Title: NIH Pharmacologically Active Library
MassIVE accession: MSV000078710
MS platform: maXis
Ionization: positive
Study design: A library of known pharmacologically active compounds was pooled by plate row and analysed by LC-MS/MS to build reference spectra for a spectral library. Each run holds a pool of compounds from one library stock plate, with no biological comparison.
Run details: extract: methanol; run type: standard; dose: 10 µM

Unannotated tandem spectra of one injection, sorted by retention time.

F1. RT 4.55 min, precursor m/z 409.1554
407.1436 : 800; 407.1115 : 480; 371.1755 : 840; 360.1422 : 260; 359.2362 : 580; 353.8132 : 800; 352.8741 : 720; 346.4021 : 700; 343.0983 : 620; 340.1259 : 240; 339.1428 : 740; 326.8921 : 600; 325.1024 : 640; 323.2139 : 460; 321.1489 : 780; 305.1248 : 540; 298.9091 : 1000; 276.0334 : 860; 273.0522 : 920; 267.0796 : 820; 245.0946 : 400; 242.9306 : 800; 241.9018 : 480; 239.0529 : 920; 238.1337 : 600; 214.9190 : 960; 199.0606 : 680; 167.0895 : 820; 154.9682 : 880; 101.1073 : 740

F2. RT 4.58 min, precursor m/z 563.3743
563.3754 : 1000; 561.4470 : 87; 535.0801 : 105; 520.7618 : 69; 516.2116 : 54; 505.3126 : 65; 499.0281 : 81; 477.2183 : 67; 471.5567 : 45; 470.8568 : 74; 464.2205 : 67; 453.0444 : 83; 446.1275 : 72; 433.1116 : 51; 429.7299 : 87; 390.2383 : 63; 386.8564 : 67; 385.0381 : 83; 376.6947 : 63; 360.3915 : 114; 339.1025 : 83; 337.1079 : 63; 329.1234 : 65; 317.9290 : 105; 289.8799 : 67; 287.9009 : 94; 284.1477 : 67; 279.1140 : 69; 273.9903 : 76; 264.0372 : 83; 252.0578 : 83; 201.0594 : 114; 194.7984 : 83; 173.9796 : 83; 133.1055 : 78; 110.0674 : 74

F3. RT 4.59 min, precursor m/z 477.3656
432.1552 : 69; 415.0857 : 85; 411.3836 : 136; 406.8304 : 85; 357.8982 : 96; 328.8851 : 85; 326.2806 : 80; 315.0468 : 88; 312.8426 : 82; 293.8242 : 96; 282.0713 : 117; 266.0170 : 53; 265.1412 : 96; 253.8748 : 48; 252.1793 : 109; 251.1797 : 340; 251.1156 : 106; 250.2881 : 66; 250.1763 : 1000; 249.1464 : 125; 249.0019 : 93; 248.1546 : 69; 216.0526 : 66; 199.8927 : 112; 188.0491 : 130; 164.1158 : 160; 158.9203 : 128; 151.0072 : 98; 132.0771 : 101

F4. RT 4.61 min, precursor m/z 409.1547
409.1598 : 1000; 336.0710 : 244; 323.2140 : 217; 298.0323 : 122; 295.2009 : 287; 284.1444 : 383; 283.7889 : 87; 267.0959 : 409; 254.0621 : 261; 252.1369 : 304; 251.8020 : 461; 240.9740 : 313; 239.8569 : 296; 237.9311 : 487; 229.0387 : 287; 210.9344 : 296; 208.1282 : 296; 188.0110 : 330; 187.0080 : 383; 185.1103 : 174; 185.0155 : 191; 147.9945 : 478

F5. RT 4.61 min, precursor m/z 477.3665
415.0534 : 49; 405.2463 : 72; 377.2242 : 60; 361.1893 : 81; 357.1344 : 81; 345.2179 : 93; 342.3688 : 86; 333.0275 : 67; 331.0944 : 95; 327.0001 : 97; 292.1414 : 69; 289.8157 : 76; 285.1552 : 100; 270.0806 : 88; 266.1404 : 81; 262.9517 : 113; 252.1937 : 111; 252.1274 : 51; 251.8967 : 49; 251.1836 : 250; 251.1732 : 269; 251.1209 : 176; 250.3166 : 44; 250.1760 : 1000; 249.9420 : 53; 248.7759 : 127; 247.1117 : 44; 244.1638 : 90; 230.8072 : 132; 218.2436 : 93; 202.0994 : 90; 190.1101 : 102; 163.8814 : 81; 149.0569 : 125; 145.0120 : 93; 135.0692 : 113

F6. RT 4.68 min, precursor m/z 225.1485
211.1247 : 264; 210.1237 : 623; 209.1169 : 293; 195.0972 : 1000; 184.9611 : 252; 178.0985 : 252; 177.0882 : 701; 171.1065 : 527; 169.0866 : 293; 166.9813 : 252; 165.1279 : 389; 159.0808 : 264; 157.0963 : 293; 153.0760 : 264; 151.0797 : 252; 149.0957 : 371; 148.1032 : 365; 144.9328 : 311; 139.0470 : 347; 137.0983 : 245; 136.1306 : 305; 136.0470 : 287; 135.0783 : 341; 135.0459 : 275; 128.0159 : 270; 124.0875 : 264; 122.0715 : 287; 121.0970 : 270; 121.0711 : 287; 115.9639 : 287; 109.0652 : 252; 108.0573 : 245; 107.0459 : 264; 105.0699 : 270; 99.9696 : 311; 71.9396 : 299

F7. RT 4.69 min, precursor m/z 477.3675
475.3099 : 82; 457.3031 : 82; 436.2483 : 58; 430.2742 : 88; 429.2957 : 126; 410.8625 : 115; 401.2051 : 66; 399.2182 : 154; 370.9029 : 107; 367.0529 : 93; 351.8836 : 129; 342.1621 : 96; 328.9209 : 124; 311.7028 : 49; 271.1935 : 93; 265.8382 : 151; 259.0093 : 132; 254.8015 : 47; 251.1799 : 143; 251.1293 : 96; 250.2501 : 126; 250.1747 : 1000; 224.9123 : 107; 210.9890 : 143; 201.0508 : 93; 190.1565 : 121; 172.1622 : 91; 171.0671 : 107; 165.0886 : 91; 150.0912 : 107; 147.0683 : 63; 140.9541 : 115; 124.1097 : 104; 108.8512 : 132; 51.0310 : 88

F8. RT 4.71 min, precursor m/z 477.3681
475.3281 : 128; 429.2755 : 108; 420.1898 : 128; 419.0238 : 191; 395.0770 : 108; 391.1347 : 142; 373.0755 : 153; 367.8387 : 76; 359.1150 : 153; 354.8505 : 66; 354.8205 : 118; 325.0876 : 205; 324.8400 : 149; 324.0656 : 101; 302.9310 : 66; 296.1655 : 139; 290.1677 : 153; 285.9316 : 163; 267.0499 : 87; 251.1797 : 240; 250.1771 : 1000; 234.1633 : 163; 233.8619 : 87; 227.1595 : 146; 226.1138 : 146; 212.8985 : 76; 200.9886 : 125; 175.0756 : 142; 167.0636 : 153; 158.0957 : 104; 151.0168 : 156; 145.1005 : 153; 142.9816 : 115; 69.0421 : 128

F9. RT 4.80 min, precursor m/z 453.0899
445.4886 : 83; 354.1464 : 65; 341.2242 : 55; 286.0054 : 97; 277.0197 : 58; 276.0164 : 55; 275.7557 : 55; 261.1215 : 59; 260.0025 : 83; 258.0081 : 251; 257.1103 : 56; 256.9973 : 85; 250.0034 : 133; 249.0179 : 80; 248.0131 : 212; 247.0029 : 138; 232.9985 : 59; 218.0642 : 55; 214.9481 : 62; 214.0445 : 56; 210.0218 : 93; 193.9714 : 62; 180.9714 : 59; 176.9456 : 76; 172.0710 : 58; 168.0734 : 155; 167.0715 : 1000; 166.0606 : 54; 158.8826 : 56; 155.0029 : 61; 141.0645 : 116; 127.0113 : 56; 124.9849 : 58; 103.8839 : 63; 70.8934 : 58; 64.0662 : 85

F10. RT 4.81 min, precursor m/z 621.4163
621.4174 : 1000; 618.4714 : 54; 600.3072 : 59; 586.4169 : 85; 564.3700 : 37; 558.0799 : 22; 553.1397 : 39; 510.9701 : 48; 509.2754 : 59; 501.9178 : 80; 491.8643 : 61; 480.9474 : 78; 475.9494 : 41; 474.9382 : 89; 471.1331 : 63; 470.8351 : 98; 458.7731 : 69; 413.2183 : 54; 399.0237 : 24; 398.3560 : 74; 382.9943 : 119; 336.0781 : 82; 296.2241 : 52; 295.6865 : 28; 295.3273 : 65; 295.1870 : 106; 273.1935 : 76; 218.9763 : 85; 215.1408 : 74; 164.9225 : 56; 145.9362 : 61

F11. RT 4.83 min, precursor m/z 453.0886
426.1433 : 79; 425.0593 : 107; 335.9247 : 99; 323.2280 : 82; 297.0055 : 90; 289.0095 : 123; 286.0129 : 178; 278.0218 : 238; 274.9167 : 173; 272.0760 : 110; 270.8889 : 82; 269.1195 : 79; 262.0743 : 93; 261.0217 : 134; 260.0453 : 107; 260.0105 : 107; 258.0071 : 112; 257.9086 : 93; 257.1070 : 101; 256.9978 : 153; 250.1337 : 104; 250.0058 : 274; 249.0117 : 104; 248.0109 : 255; 247.0062 : 247; 245.9083 : 110; 230.0064 : 93; 227.0697 : 99; 226.9737 : 131; 201.0282 : 126; 168.0751 : 280; 167.0724 : 1000; 166.0614 : 178; 141.0652 : 260; 126.1402 : 170; 114.0897 : 126

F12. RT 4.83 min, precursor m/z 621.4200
621.4188 : 1000; 619.5308 : 40; 619.1544 : 57; 606.0947 : 32; 605.0563 : 40; 595.0905 : 40; 591.5853 : 27; 578.3759 : 49; 564.3933 : 35; 553.3126 : 44; 523.5222 : 42; 518.1304 : 28; 492.9653 : 48; 489.1794 : 27; 487.2971 : 44; 486.5593 : 54; 479.0720 : 44; 474.9727 : 52; 467.8552 : 32; 466.4700 : 46; 465.6837 : 32; 452.0110 : 41; 447.0483 : 39; 445.2615 : 29; 429.7791 : 38; 422.4821 : 29; 392.8334 : 29; 391.0523 : 51; 325.8239 : 70; 316.3798 : 28; 294.3258 : 56; 293.6841 : 66; 252.8862 : 38; 218.0582 : 48; 211.1394 : 39; 146.0900 : 29

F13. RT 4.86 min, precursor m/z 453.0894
453.0865 : 140; 451.2581 : 149; 424.1120 : 125; 422.9732 : 122; 393.4530 : 113; 390.0140 : 171; 355.2746 : 122; 351.9435 : 186; 348.8438 : 122; 286.0043 : 110; 276.0275 : 107; 276.0221 : 107; 276.0067 : 156; 261.1504 : 186; 261.0488 : 107; 258.1548 : 134; 258.0038 : 473; 257.0049 : 277; 250.0159 : 116; 249.0080 : 125; 248.0093 : 335; 241.0974 : 156; 226.8059 : 125; 218.0700 : 116; 196.0866 : 125; 170.9657 : 152; 169.0686 : 156; 168.0771 : 415; 167.0708 : 1000; 162.9170 : 128; 139.0513 : 131; 126.0530 : 131; 121.0226 : 143; 118.9037 : 119; 104.9109 : 137; 72.1001 : 116

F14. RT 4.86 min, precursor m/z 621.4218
621.4169 : 1000; 619.3981 : 20; 594.4314 : 17; 576.3348 : 19; 574.8497 : 20; 546.6573 : 20; 543.8177 : 17; 519.7908 : 19; 517.1305 : 20; 509.9050 : 17; 504.6600 : 17; 502.9088 : 18; 490.8854 : 20; 454.3761 : 26; 447.2890 : 20; 446.9481 : 17; 442.1849 : 20; 421.9225 : 17; 413.2592 : 19; 403.1618 : 17; 383.4662 : 22; 369.1157 : 19; 364.8567 : 17; 330.1934 : 21; 327.2343 : 26; 313.1986 : 18; 301.9106 : 17; 292.9347 : 20; 270.1789 : 18; 260.1001 : 26; 259.0354 : 17; 251.9285 : 17; 248.8860 : 19; 197.1111 : 30; 168.1023 : 20; 167.0665 : 21

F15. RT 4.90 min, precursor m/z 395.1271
393.1811 : 174; 382.1264 : 198; 376.8185 : 142; 360.2519 : 198; 353.0687 : 215; 351.0649 : 551; 333.1801 : 162; 295.1872 : 166; 295.0436 : 202; 285.1014 : 150; 268.8815 : 198; 251.0130 : 158; 218.8704 : 194; 218.0643 : 134; 217.0592 : 838; 216.9753 : 138; 216.0732 : 186; 212.1039 : 134; 204.0850 : 146; 201.0849 : 142; 191.0423 : 198; 189.0605 : 1000; 189.0194 : 178; 188.0524 : 393; 188.0137 : 308; 186.0349 : 174; 174.0371 : 518; 173.0254 : 162; 164.0523 : 304; 162.0366 : 162; 157.0840 : 194; 149.0253 : 130; 136.0123 : 130; 129.0518 : 146; 123.0191 : 158; 109.0092 : 146

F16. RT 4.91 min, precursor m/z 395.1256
395.1255 : 107; 353.0722 : 117; 352.0584 : 109; 351.0638 : 433; 339.2270 : 109; 323.0581 : 119; 321.2986 : 112; 309.0568 : 169; 295.0444 : 112; 281.9308 : 152; 232.1031 : 154; 219.0545 : 117; 218.0818 : 119; 218.0524 : 109; 217.0531 : 492; 191.0772 : 129; 190.0699 : 134; 190.0650 : 179; 190.0057 : 117; 189.0594 : 1000; 188.0505 : 470; 188.0120 : 147; 185.0100 : 107; 176.0356 : 127; 174.8391 : 129; 174.0352 : 206; 165.0523 : 127; 164.0544 : 478; 163.8966 : 114; 162.0265 : 109; 161.9961 : 132; 161.0324 : 107; 150.0353 : 109; 149.0274 : 117; 147.0129 : 119; 115.9661 : 129

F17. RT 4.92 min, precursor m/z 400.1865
398.3361 : 452; 341.2352 : 348; 315.0997 : 426; 310.2919 : 452; 247.1223 : 844; 244.9294 : 339; 241.1253 : 443; 232.9590 : 383; 231.0975 : 418; 223.1187 : 409; 223.0864 : 391; 216.0760 : 365; 210.1112 : 348; 206.0486 : 348; 201.0368 : 374; 194.0956 : 418; 191.0631 : 357; 190.0689 : 1000; 189.0430 : 835; 188.0495 : 731; 188.0293 : 374; 186.1352 : 409; 184.9965 : 452; 182.0944 : 948; 167.0766 : 383; 162.0352 : 765; 153.1278 : 470; 150.1694 : 365; 148.0186 : 409; 142.0029 : 330; 141.0652 : 391; 132.0879 : 374; 130.9079 : 357; 130.0712 : 348; 107.9705 : 574; 79.0754 : 487

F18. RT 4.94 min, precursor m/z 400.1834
400.1825 : 1000; 372.1501 : 119; 370.0566 : 119; 331.1268 : 121; 329.3870 : 136; 307.0120 : 136; 298.1043 : 124; 254.0905 : 130; 245.0789 : 127; 244.0829 : 119; 237.1426 : 127; 231.0927 : 119; 224.1133 : 141; 223.1489 : 153; 223.1202 : 223; 202.0569 : 144; 190.0647 : 308; 190.0359 : 138; 189.0472 : 124; 189.0189 : 124; 187.8199 : 133; 182.0918 : 212; 180.0809 : 167; 174.0438 : 203; 173.0250 : 133; 170.0981 : 119; 169.0868 : 133; 168.0815 : 206; 167.0818 : 130; 162.0394 : 161; 160.0187 : 121; 154.0600 : 127; 149.0277 : 150; 143.0961 : 127; 140.9589 : 116; 87.0493 : 136

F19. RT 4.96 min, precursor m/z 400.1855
400.1830 : 1000; 374.7960 : 105; 370.8913 : 120; 315.1029 : 112; 257.1068 : 107; 247.1186 : 467; 231.0975 : 110; 224.1380 : 128; 223.1163 : 360; 223.0594 : 112; 210.1081 : 110; 201.0507 : 102; 197.1135 : 128; 195.0928 : 176; 191.0685 : 102; 190.0602 : 237; 189.0519 : 173; 188.0539 : 115; 187.0345 : 184; 185.1154 : 122; 182.0990 : 362; 175.0338 : 112; 174.0345 : 112; 170.0940 : 102; 168.0780 : 189; 167.0687 : 102; 164.0523 : 105; 163.0439 : 184; 156.0752 : 107; 153.0661 : 110; 151.0413 : 102; 148.0184 : 122; 143.8612 : 115; 141.0628 : 117; 138.1584 : 122; 91.9272 : 122

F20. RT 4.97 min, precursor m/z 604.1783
573.1653 : 934; 572.1362 : 802; 516.1567 : 388; 438.2751 : 331; 415.0852 : 438; 407.1833 : 339; 393.1054 : 347; 369.0919 : 372; 368.1036 : 570; 367.0904 : 727; 366.6640 : 331; 363.0977 : 355; 337.0783 : 703; 336.0711 : 413; 335.0695 : 719; 332.1740 : 339; 330.1746 : 364; 321.0415 : 430; 311.0266 : 347; 308.0449 : 331; 307.0402 : 380; 296.0834 : 347; 214.0697 : 1000; 200.1712 : 413; 189.0567 : 339; 186.0346 : 595; 180.0446 : 901; 177.0627 : 446; 173.0356 : 703; 172.0787 : 339; 160.0185 : 372; 153.0144 : 364; 152.0158 : 322; 132.0740 : 322; 111.0257 : 438; 92.0475 : 331

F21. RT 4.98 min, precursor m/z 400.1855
400.1819 : 1000; 248.1299 : 79; 247.1228 : 141; 237.1366 : 69; 231.0934 : 142; 224.1246 : 97; 223.1198 : 406; 221.1037 : 104; 210.1113 : 70; 204.0825 : 69; 197.1047 : 70; 195.0938 : 91; 194.0932 : 90; 191.0674 : 104; 190.0672 : 579; 189.0469 : 419; 188.0498 : 389; 187.0311 : 122; 182.0954 : 253; 178.0618 : 72; 175.0428 : 101; 174.0376 : 129; 173.0291 : 74; 170.0936 : 145; 169.0857 : 117; 168.0759 : 151; 167.0762 : 72; 164.0511 : 81; 162.0368 : 256; 160.0179 : 78; 156.0810 : 205; 155.0745 : 78; 154.0643 : 108; 152.0507 : 66; 149.0289 : 97; 124.0209 : 78

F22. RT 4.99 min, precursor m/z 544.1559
517.1107 : 175; 516.1085 : 387; 515.1105 : 325; 481.7284 : 195; 465.2711 : 175; 368.0449 : 205; 367.0320 : 308; 365.0764 : 175; 338.0683 : 195; 337.0710 : 257; 336.0746 : 774; 335.0655 : 349; 325.0051 : 212; 308.0321 : 182; 307.0403 : 168; 295.1115 : 185; 291.0977 : 164; 205.0753 : 164; 204.0778 : 171; 203.1502 : 182; 200.0488 : 182; 196.8565 : 175; 193.9934 : 164; 188.0533 : 644; 186.0345 : 517; 180.0497 : 182; 177.0548 : 171; 176.0479 : 175; 175.0447 : 260; 174.0230 : 233; 173.0270 : 1000; 149.0258 : 490; 148.0765 : 178; 116.0946 : 226; 111.9040 : 205; 88.0511 : 171

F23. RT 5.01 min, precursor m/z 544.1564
544.1510 : 594; 516.1143 : 94; 515.1100 : 129; 367.0363 : 128; 363.0945 : 108; 352.0634 : 107; 339.0717 : 78; 337.0652 : 100; 336.0736 : 510; 335.1209 : 67; 335.0674 : 530; 323.0546 : 70; 322.0497 : 88; 321.0530 : 115; 319.0333 : 83; 307.0330 : 248; 306.0312 : 174; 216.0849 : 63; 214.0630 : 75; 201.0620 : 102; 200.0508 : 135; 190.0655 : 130; 189.0550 : 98; 188.0526 : 607; 187.0448 : 131; 186.0368 : 652; 177.0588 : 96; 176.0496 : 86; 175.0420 : 167; 174.0322 : 174; 173.0282 : 1000; 164.0507 : 90; 162.0384 : 123; 149.0309 : 307; 148.0784 : 63; 136.0229 : 100

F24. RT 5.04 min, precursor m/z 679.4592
679.4554 : 1000; 648.5433 : 109; 621.9570 : 103; 619.4628 : 80; 609.0248 : 113; 547.1509 : 132; 543.2239 : 103; 508.9169 : 55; 496.2670 : 100; 485.8142 : 109; 483.0018 : 45; 478.8116 : 68; 439.1725 : 93; 437.2143 : 122; 437.1561 : 116; 422.2200 : 170; 421.2606 : 90; 421.2071 : 219; 397.0864 : 135; 374.9126 : 80; 372.2504 : 135; 352.8746 : 106; 312.1147 : 132; 307.7732 : 87; 307.0299 : 170; 294.1830 : 158; 283.1324 : 119; 250.1657 : 125; 197.0441 : 113; 190.0115 : 145; 149.0303 : 145; 140.1073 : 90

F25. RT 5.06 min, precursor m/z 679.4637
679.4612 : 1000; 677.6068 : 47; 677.4338 : 41; 638.6314 : 61; 590.9862 : 43; 572.6044 : 43; 569.2990 : 41; 563.1137 : 52; 557.0843 : 46; 552.7473 : 42; 543.0569 : 54; 466.5526 : 42; 458.9485 : 42; 441.2814 : 44; 437.1726 : 38; 426.9868 : 41; 393.1419 : 56; 373.3418 : 41; 364.0284 : 44; 325.0059 : 50; 320.9888 : 49; 300.0530 : 40; 299.0884 : 41; 299.0559 : 115; 294.9789 : 50; 288.0769 : 49; 281.0530 : 42; 278.2056 : 49; 269.0645 : 47; 250.1247 : 43; 237.1061 : 47; 225.0442 : 61; 216.1172 : 62; 197.0134 : 74; 142.0529 : 43; 132.0560 : 58

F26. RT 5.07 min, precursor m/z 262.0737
259.0259 : 190; 257.0404 : 190; 255.0245 : 195; 254.0623 : 185; 253.0504 : 485; 251.0510 : 210; 241.0138 : 190; 240.0051 : 160; 237.0203 : 210; 236.0398 : 315; 235.0406 : 270; 233.0323 : 205; 210.0653 : 245; 202.0656 : 220; 198.2529 : 180; 197.0898 : 1000; 192.0168 : 200; 182.0684 : 170; 181.0598 : 170; 180.0838 : 195; 178.0676 : 140; 177.0226 : 245; 158.1036 : 250; 155.0180 : 150; 154.0778 : 215; 152.0634 : 330; 151.0000 : 200; 141.0658 : 220; 131.0516 : 255; 130.9764 : 170; 129.0858 : 185; 127.0249 : 200; 120.0810 : 180; 119.0503 : 255; 104.0620 : 225; 103.0548 : 205

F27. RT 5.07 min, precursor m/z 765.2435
541.1500 : 132; 524.1372 : 100; 523.1389 : 331; 402.0915 : 64; 335.0717 : 96; 319.0981 : 74; 318.0738 : 78; 317.0671 : 443; 303.0669 : 65; 303.0427 : 111; 300.0595 : 216; 299.0578 : 817; 293.8212 : 68; 287.0648 : 96; 287.0002 : 81; 282.0577 : 85; 281.0916 : 72; 281.0490 : 1000; 277.0333 : 62; 270.0461 : 86; 269.0486 : 108; 260.9193 : 62; 259.7953 : 65; 255.0069 : 66; 253.0528 : 154; 246.8461 : 73; 243.1264 : 65; 236.0499 : 139; 235.0392 : 104; 197.0927 : 72; 197.0106 : 72; 185.0834 : 64; 158.1862 : 66; 114.9973 : 62; 100.9913 : 62; 78.0558 : 82

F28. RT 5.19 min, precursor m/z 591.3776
591.3706 : 1000; 589.4019 : 278; 577.1329 : 159; 576.0527 : 271; 557.2250 : 311; 548.5063 : 172; 547.7281 : 212; 546.3695 : 232; 545.3553 : 205; 503.3149 : 252; 494.1982 : 212; 488.3166 : 219; 438.1865 : 166; 437.1849 : 225; 429.2805 : 232; 396.0477 : 258; 391.2182 : 278; 391.0726 : 185; 375.0704 : 212; 372.1696 : 225; 368.0495 : 212; 367.0917 : 159; 359.0705 : 344; 338.0699 : 166; 311.0149 : 285; 291.9068 : 285; 285.9389 : 212; 279.0876 : 292; 248.9864 : 219; 233.1993 : 258; 216.8698 : 172; 212.1097 : 252; 185.0021 : 238; 139.0677 : 245; 107.9623 : 318; 97.0246 : 271

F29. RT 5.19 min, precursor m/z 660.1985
660.1977 : 243; 607.3702 : 157; 576.4302 : 162; 491.0705 : 128; 454.9107 : 157; 449.7379 : 200; 448.0553 : 179; 446.7334 : 179; 439.2057 : 174; 438.1881 : 468; 437.3306 : 166; 437.1882 : 1000; 407.2483 : 192; 383.1427 : 123; 368.0457 : 145; 349.0784 : 136; 338.0773 : 140; 337.0826 : 170; 337.0570 : 157; 336.0881 : 187; 307.9581 : 140; 295.2968 : 157; 250.0837 : 145; 242.9153 : 255; 232.0730 : 187; 218.9647 : 196; 209.0683 : 157; 202.0882 : 145; 188.9511 : 179; 188.0438 : 204; 177.0570 : 170; 175.0236 : 183; 173.0346 : 145; 162.0343 : 145; 138.0487 : 153; 77.0410 : 162

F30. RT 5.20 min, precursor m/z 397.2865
397.2830 : 76; 286.1607 : 164; 285.1582 : 716; 226.1409 : 219; 225.1375 : 1000; 213.1383 : 51; 211.1142 : 49; 210.1142 : 257; 197.1090 : 56; 196.1178 : 45; 188.0529 : 56; 183.1009 : 66; 182.0944 : 355; 171.1017 : 48; 170.0949 : 261; 169.0876 : 89; 168.0780 : 208; 167.0726 : 49; 155.0779 : 46; 154.0626 : 48; 153.0705 : 60; 143.0814 : 42; 129.0683 : 48; 128.0755 : 53

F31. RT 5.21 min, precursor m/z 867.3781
737.5049 : 44; 456.1595 : 47; 455.1664 : 144; 454.1686 : 338; 453.1670 : 1000; 437.1909 : 59; 416.9337 : 48; 415.8858 : 41; 393.2330 : 47; 379.0091 : 43; 345.2813 : 51; 340.0238 : 41; 333.1007 : 45; 253.2225 : 47; 219.1182 : 62

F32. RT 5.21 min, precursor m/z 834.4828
830.6897 : 74; 764.6963 : 109; 751.3473 : 128; 649.6899 : 82; 643.1619 : 89; 633.0610 : 117; 632.4001 : 179; 621.1189 : 74; 607.1160 : 66; 599.7772 : 198; 539.1774 : 148; 522.1265 : 113; 521.1718 : 89; 508.3606 : 70; 504.9602 : 136; 485.8014 : 58; 461.0236 : 89; 456.3813 : 70; 444.8513 : 54; 443.0396 : 125; 439.1962 : 117; 438.1996 : 339; 437.1868 : 1000; 436.7819 : 195; 421.1833 : 156; 419.1760 : 93; 412.7986 : 171; 377.1746 : 140; 371.9781 : 160; 352.8636 : 136; 342.9958 : 136; 336.0716 : 128; 326.9575 : 152; 296.9652 : 97; 292.8295 : 140; 288.3441 : 171

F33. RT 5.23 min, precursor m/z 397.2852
371.0496 : 224; 354.0796 : 224; 343.0140 : 259; 330.0996 : 264; 308.3812 : 323; 297.8128 : 199; 287.1662 : 224; 286.1653 : 388; 285.1579 : 801; 250.9975 : 224; 231.0556 : 229; 226.1534 : 204; 225.1364 : 1000; 222.0060 : 199; 213.9895 : 224; 212.8672 : 264; 209.0052 : 214; 206.9843 : 234; 195.0377 : 254; 193.0725 : 279; 192.9972 : 219; 188.0459 : 239; 182.0933 : 418; 173.0296 : 224; 171.0832 : 229; 170.0969 : 303; 169.0871 : 244; 167.0666 : 303; 156.0755 : 224; 155.0651 : 219; 153.0961 : 209; 143.0749 : 224; 98.9753 : 209; 93.0703 : 264; 83.8755 : 219; 71.9668 : 199

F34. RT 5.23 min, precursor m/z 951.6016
859.8707 : 59; 733.0359 : 74; 720.9130 : 67; 700.8116 : 57; 651.2836 : 57; 636.8323 : 62; 607.0422 : 51; 586.5964 : 76; 577.1908 : 53; 540.4258 : 80; 538.4294 : 62; 538.3937 : 53; 537.4119 : 96; 537.3809 : 67; 511.8533 : 69; 482.9626 : 73; 440.1827 : 69; 439.1903 : 62; 439.1812 : 51; 438.1906 : 344; 437.2551 : 80; 437.1929 : 1000; 432.0443 : 73; 429.1779 : 60; 419.3185 : 60; 403.2939 : 78; 398.8415 : 76; 372.7922 : 60; 356.9393 : 67; 345.0963 : 92; 324.9702 : 80; 319.0662 : 51; 262.0588 : 69; 232.8714 : 53; 231.0828 : 80; 133.9867 : 117

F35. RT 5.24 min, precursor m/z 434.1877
432.3380 : 190; 432.2056 : 166; 390.8525 : 185; 378.8617 : 244; 375.0823 : 156; 315.1815 : 146; 303.1145 : 185; 295.1876 : 195; 283.1693 : 176; 261.1510 : 176; 256.7120 : 171; 246.8274 : 171; 228.8944 : 151; 224.9189 : 215; 220.1765 : 556; 220.0619 : 151; 219.1749 : 1000; 213.1431 : 249; 205.1358 : 219; 203.1407 : 332; 188.0877 : 146; 180.0465 : 156; 175.0764 : 195; 168.7921 : 146; 161.0883 : 268; 154.0630 : 151; 136.0218 : 185; 135.0786 : 249; 125.9528 : 219; 119.0842 : 190; 112.0328 : 151; 110.0613 : 176; 109.0675 : 176; 107.0786 : 249; 100.0754 : 205; 65.0434 : 185

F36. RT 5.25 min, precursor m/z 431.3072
413.1780 : 80; 412.7695 : 87; 385.1476 : 87; 377.0966 : 68; 344.9405 : 97; 335.0792 : 80; 325.1635 : 83; 312.0968 : 87; 293.9028 : 83; 293.0776 : 86; 267.1447 : 101; 250.8553 : 74; 238.8715 : 80; 220.1836 : 227; 219.1727 : 1000; 213.1342 : 153; 205.1526 : 74; 204.1418 : 81; 203.1437 : 161; 187.1142 : 103; 176.0598 : 91; 175.1525 : 103; 170.1055 : 86; 161.1360 : 74; 148.0259 : 97; 145.0935 : 103; 134.1040 : 91; 133.1033 : 181; 133.0298 : 74; 121.0972 : 125; 120.0416 : 78; 119.0862 : 155; 107.0831 : 74; 98.9871 : 97; 83.0318 : 68; 60.0265 : 66

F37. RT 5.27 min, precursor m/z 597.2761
597.2679 : 402; 595.6248 : 100; 519.2184 : 145; 406.1432 : 213; 405.1476 : 417; 401.0020 : 105; 394.9705 : 100; 374.2065 : 113; 373.1953 : 225; 308.9155 : 118; 305.1594 : 103; 256.1345 : 93; 253.9889 : 98; 212.1210 : 110; 209.0910 : 120; 205.1267 : 216; 199.0970 : 96; 198.0952 : 218; 197.0942 : 1000; 192.1213 : 93; 190.1071 : 216; 181.1079 : 103; 181.0838 : 118; 181.0624 : 142; 179.0898 : 257; 157.0863 : 125; 155.0839 : 142; 151.1001 : 125; 150.0902 : 110; 145.0383 : 110; 132.0558 : 100; 123.0212 : 125; 119.0481 : 100; 108.8554 : 123; 104.0623 : 115; 91.0629 : 130

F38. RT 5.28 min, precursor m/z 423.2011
423.2003 : 1000; 420.2269 : 137; 359.9116 : 307; 349.1672 : 216; 344.2530 : 314; 340.1147 : 170; 336.2203 : 216; 321.0204 : 163; 319.8410 : 157; 314.1887 : 144; 313.2791 : 190; 313.1946 : 281; 298.0424 : 281; 297.1634 : 307; 281.8004 : 261; 251.1042 : 320; 247.8943 : 111; 242.9429 : 150; 239.0989 : 163; 225.1244 : 425; 219.9404 : 137; 217.0454 : 216; 211.9529 : 248; 202.0992 : 229; 185.0018 : 274; 124.0410 : 333; 119.0535 : 196; 101.0032 : 346

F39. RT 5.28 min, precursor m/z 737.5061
737.5005 : 1000; 715.7316 : 60; 605.9233 : 68; 595.7997 : 68; 580.6999 : 85; 575.6221 : 72; 569.4215 : 91; 564.3840 : 87; 548.7293 : 68; 541.7811 : 59; 540.1701 : 76; 537.3936 : 66; 531.6507 : 70; 530.4627 : 55; 526.5916 : 91; 502.2432 : 108; 497.7526 : 79; 450.3622 : 102; 445.2322 : 68; 437.1802 : 64; 429.0079 : 85; 421.8074 : 72; 405.1618 : 57; 399.2939 : 72; 384.8388 : 55; 365.1679 : 81; 353.1619 : 83; 350.1759 : 85; 338.0695 : 66; 327.8318 : 60; 261.8649 : 68; 221.0872 : 108; 201.0452 : 72; 190.0550 : 72; 185.8176 : 108; 163.1050 : 83

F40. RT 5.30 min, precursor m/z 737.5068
737.4965 : 1000; 734.4678 : 41; 731.2565 : 46; 730.3256 : 38; 724.3244 : 43; 722.1405 : 43; 678.0662 : 43; 655.6114 : 56; 654.6180 : 52; 647.3206 : 56; 605.0951 : 72; 596.9901 : 60; 595.1339 : 38; 589.7902 : 47; 571.1559 : 39; 537.3964 : 46; 531.9395 : 43; 494.9497 : 73; 456.8902 : 47; 438.1917 : 56; 437.1909 : 46; 429.6963 : 38; 423.1817 : 64; 410.3139 : 39; 384.8892 : 41; 365.9135 : 43; 346.8538 : 50; 336.0668 : 50; 335.1625 : 52; 329.2891 : 46; 320.2503 : 56; 317.8293 : 65; 295.1867 : 53; 188.0516 : 38; 178.8249 : 68; 175.1180 : 50
